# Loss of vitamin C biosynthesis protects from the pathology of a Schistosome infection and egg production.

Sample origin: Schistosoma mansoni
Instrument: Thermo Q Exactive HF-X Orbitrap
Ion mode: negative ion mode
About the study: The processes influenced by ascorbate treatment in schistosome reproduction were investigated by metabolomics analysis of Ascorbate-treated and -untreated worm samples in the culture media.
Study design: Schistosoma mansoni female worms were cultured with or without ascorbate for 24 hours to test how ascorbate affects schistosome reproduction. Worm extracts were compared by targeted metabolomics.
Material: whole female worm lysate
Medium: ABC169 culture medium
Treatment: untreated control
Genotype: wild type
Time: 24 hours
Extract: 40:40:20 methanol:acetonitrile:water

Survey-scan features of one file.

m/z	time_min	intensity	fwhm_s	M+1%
89.024	11.90	5.4e6	12	-
119.035	11.92	1.1e7	19	-
128.035	11.94	5.5e6	23	-
114.056	11.94	3.3e6	19	-
121.030	12.02	6.5e6	5	-
119.035	12.08	9.1e6	5	-
116.928	12.11	7.9e6	5	-
89.024	12.11	5.6e6	24	-
145.098	12.13	9.8e6	21	5
119.035	12.15	9.6e6	5	-
239.077	12.21	5.0e6	74	-
116.928	12.23	9.6e6	15	0
194.906	12.25	1.4e7	21	1
134.895	12.27	3.8e6	16	-
179.056	12.33	7.3e6	81	-
239.077	12.33	4.9e6	7	-
128.035	12.35	5.5e6	9	-
119.035	12.42	1.2e7	7	-
121.029	12.42	1.1e7	8	-
116.928	12.42	9.3e6	12	-
89.024	12.46	3.3e6	8	-
119.035	12.56	1.2e7	5	-
194.906	12.56	1.1e7	9	-
119.035	12.60	1.0e7	5	4
173.104	12.62	1.2e7	19	5
141.017	12.62	4.8e6	10	-
89.024	12.62	4.5e6	8	-
121.030	12.67	8.6e6	5	-
128.036	12.70	4.2e6	8	-
165.019	12.75	4.2e7	15	-
119.035	12.75	1.2e7	8	-
194.906	12.75	1.1e7	16	-
121.029	12.75	9.8e6	7	-
89.024	12.75	5.1e6	9	-
116.928	12.75	5.1e6	7	-
155.002	12.77	6.0e6	12	-
255.233	12.79	1.4e7	10	16
119.035	12.79	1.2e7	6	-
283.264	12.79	7.5e6	22	20
179.014	12.79	3.6e6	10	4
179.056	12.81	1.0e7	16	5
121.030	12.81	8.0e6	5	-
239.077	12.81	7.2e6	10	7
128.035	12.81	7.1e6	10	-
141.017	12.81	5.6e6	13	5
166.023	12.81	3.4e6	23	4
121.030	12.87	6.3e6	7	-
128.035	12.89	6.0e6	5	-
119.035	12.97	1.0e7	6	-
119.035	12.99	1.1e7	3	-
165.019	13.02	4.2e7	15	9
121.029	13.02	1.1e7	7	-
239.077	13.02	6.5e6	10	-
141.017	13.02	6.2e6	15	-
128.035	13.02	6.1e6	16	-
155.002	13.02	5.8e6	14	-
89.024	13.02	4.4e6	8	-
179.014	13.02	3.7e6	9	-
119.035	13.04	1.3e7	13	-
121.029	13.14	9.0e6	3	1
255.233	13.16	1.3e7	21	-
179.014	13.16	4.0e6	6	-
128.035	13.22	4.6e6	8	-
119.035	13.34	6.7e6	3	-
121.029	13.36	7.6e6	13	-
165.019	13.39	3.8e7	12	-
119.035	13.39	1.3e7	6	-
179.056	13.39	1.1e7	8	5
121.029	13.39	8.3e6	7	-
239.077	13.39	7.9e6	7	9
128.035	13.39	7.8e6	14	4
89.024	13.39	4.9e6	13	-
101.024	13.39	3.5e6	7	-
255.233	13.41	1.3e7	8	-
283.264	13.41	7.3e6	8	-
179.014	13.41	4.0e6	8	-
119.035	13.59	1.1e7	5	-
128.035	13.59	6.0e6	5	-
239.077	13.59	5.5e6	3	-
194.906	13.59	4.6e6	6	-
255.233	13.61	1.3e7	6	16
283.264	13.61	7.6e6	6	17
121.030	13.61	5.1e6	3	-
179.014	13.61	4.2e6	6	-
121.030	13.63	1.1e7	5	-
166.023	13.63	4.2e6	9	-
119.035	13.67	9.0e6	5	-
119.035	13.70	1.1e7	12	-
121.029	13.70	9.9e6	11	-
194.906	13.70	6.9e6	13	-
239.077	13.70	5.8e6	15	-
179.056	13.72	8.2e6	12	-
128.035	13.74	6.6e6	12	5
141.017	13.74	6.4e6	8	-
165.019	13.76	4.1e7	12	8
179.014	13.76	4.9e6	9	-
89.024	13.76	4.0e6	19	-
221.025	13.76	3.6e6	12	-
121.030	13.80	6.0e6	5	-
119.035	13.84	1.1e7	6	-
119.035	13.88	1.1e7	3	-
194.906	13.88	5.5e6	6	-
119.035	13.96	1.3e7	3	-
121.029	13.96	1.1e7	7	6
89.024	13.96	4.4e6	5	-
239.077	13.98	6.4e6	9	8
179.014	13.98	5.3e6	7	-
119.035	14.01	1.3e7	7	4
89.024	14.05	4.3e6	17	-
255.233	14.07	1.4e7	35	-
283.264	14.07	7.4e6	35	19
121.029	14.11	1.1e7	14	-
141.017	14.11	6.4e6	35	-
128.035	14.11	5.9e6	7	-
239.077	14.13	5.2e6	28	-
165.019	14.17	4.1e7	36	9
121.030	14.17	1.0e7	5	-
179.014	14.17	5.2e6	13	-
221.025	14.17	3.9e6	16	-
119.035	14.21	1.2e7	15	-
128.035	14.21	6.2e6	12	-
89.024	14.27	4.0e6	16	-
179.014	14.28	5.2e6	10	-
121.029	14.32	1.0e7	12	0
119.035	14.40	1.2e7	12	-
155.002	14.40	5.9e6	39	-
121.030	14.42	7.8e6	8	-
221.025	14.42	4.1e6	16	-
89.024	14.42	3.7e6	8	-
119.035	14.44	1.0e7	5	-
179.014	14.44	5.1e6	6	-
128.035	14.48	4.8e6	6	-
